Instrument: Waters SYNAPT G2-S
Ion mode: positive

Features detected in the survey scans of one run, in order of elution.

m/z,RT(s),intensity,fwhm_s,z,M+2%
789.4754,698,7.1e2,36,-,-
814.5999,698,5.1e2,36,-,-
798.5524,698,5.0e2,15,-,-
187.1261,698,4.8e2,130,-,-
775.5067,698,4.2e2,33,1,-
815.5702,698,3.8e2,20,-,-
846.0813,698,3.3e2,20,-,-
812.1469,698,2.3e2,20,-,-
833.0790,702,2.3e3,33,1,-
843.5082,702,1.5e3,36,-,-
744.5869,702,7.6e2,36,1,-
629.4513,702,7.4e2,23,-,-
813.5677,702,4.0e2,40,2,-
789.4879,706,6.7e2,25,1,-
801.5182,706,5.5e2,32,-,-
829.5243,706,3.7e2,28,-,-
811.6851,706,2.7e2,32,-,-
812.3028,706,1.6e2,36,-,-
689.5063,710,1.6e3,28,1,-
818.4990,710,1.4e3,28,-,-
811.5519,710,7.8e2,45,-,-
820.5473,710,7.0e2,28,-,-
776.5169,710,5.9e2,56,-,-
842.5716,710,5.4e2,36,1,-
793.4852,710,4.4e2,25,-,-
822.0869,710,4.2e2,45,-,-
839.6207,710,4.2e2,48,-,-
830.0552,710,3.9e2,36,-,-
750.5250,710,2.4e2,36,-,-
754.5343,715,2.3e3,45,1,19
773.5070,715,2.0e3,40,-,-
818.5893,715,1.4e3,23,1,-
820.5693,715,8.0e2,56,-,-
826.6076,715,4.1e2,20,-,-
426.8034,715,2.5e2,23,-,-
836.5129,715,2.4e2,21,-,-
848.6114,718,1.5e3,35,1,-
840.5694,718,1.4e3,16,-,-
799.6075,718,7.2e2,45,-,-
826.5915,718,6.1e2,32,-,-
842.5969,718,5.2e2,49,-,-
271.1508,718,3.9e2,43,-,-
845.5882,718,3.2e2,36,-,-
792.4824,718,2.9e2,36,-,-
829.6187,718,2.3e2,23,-,-
770.6111,718,2.3e2,36,-,-
791.4837,718,2.0e2,36,-,-
761.4601,718,1.6e2,32,-,-
800.5509,723,2.0e3,20,-,-
796.5755,723,1.4e3,56,-,-
837.6028,723,9.1e2,23,-,-
814.6142,723,8.9e2,76,-,-
808.0840,723,8.6e2,16,-,-
826.5168,723,8.2e2,16,-,-
825.5801,723,5.8e2,56,1,-
817.5618,723,5.8e2,60,-,-
269.2272,723,5.6e2,25,-,-
158.0971,723,5.2e2,36,-,-
775.5610,723,5.0e2,15,-,-
812.5073,723,4.0e2,28,-,-
812.2251,723,3.8e2,36,-,-
626.5274,723,3.3e2,45,-,-
813.5243,723,3.0e2,33,-,-
108.0806,723,2.3e2,48,-,-
812.4780,723,2.1e2,41,-,-
465.1718,723,2.0e2,45,-,-
808.0707,726,1.5e3,25,-,-
820.6148,726,7.0e2,20,1,-
800.5878,726,3.3e2,76,-,-
801.6001,726,2.9e2,40,-,-
213.1460,726,2.7e2,48,-,-
782.5201,726,2.7e2,33,-,-
741.5307,730,1.1e3,32,-,-
755.5357,730,9.0e2,36,-,-
762.4869,730,7.2e2,41,-,-
790.6047,730,5.5e2,28,-,-
830.5194,730,4.9e2,32,-,-
821.0797,730,4.5e2,23,-,-
790.5665,730,4.1e2,48,1,-
789.5373,730,3.3e2,49,-,-
741.4698,730,3.0e2,20,-,-
178.1334,730,2.1e2,36,-,-
120.1012,730,1.9e2,28,-,-
818.5678,734,2.2e3,23,-,-
803.5461,734,1.7e3,23,-,-
845.5380,734,7.9e2,32,1,-
840.5525,734,5.7e2,35,-,-
824.6040,734,5.6e2,28,-,-
797.0749,734,4.2e2,35,-,-
761.3839,734,2.6e2,36,2,-
136.0879,734,2.2e2,36,-,-
800.5613,738,1.1e3,40,-,-
764.5099,738,8.3e2,40,-,-
840.5396,738,6.3e2,20,-,-
818.5181,738,6.1e2,16,-,-
771.5677,738,5.3e2,35,-,-
784.0801,738,5.0e2,16,-,-
743.5276,738,4.8e2,20,-,-
761.5369,738,4.2e2,48,2,-
828.6103,738,4.2e2,20,-,-
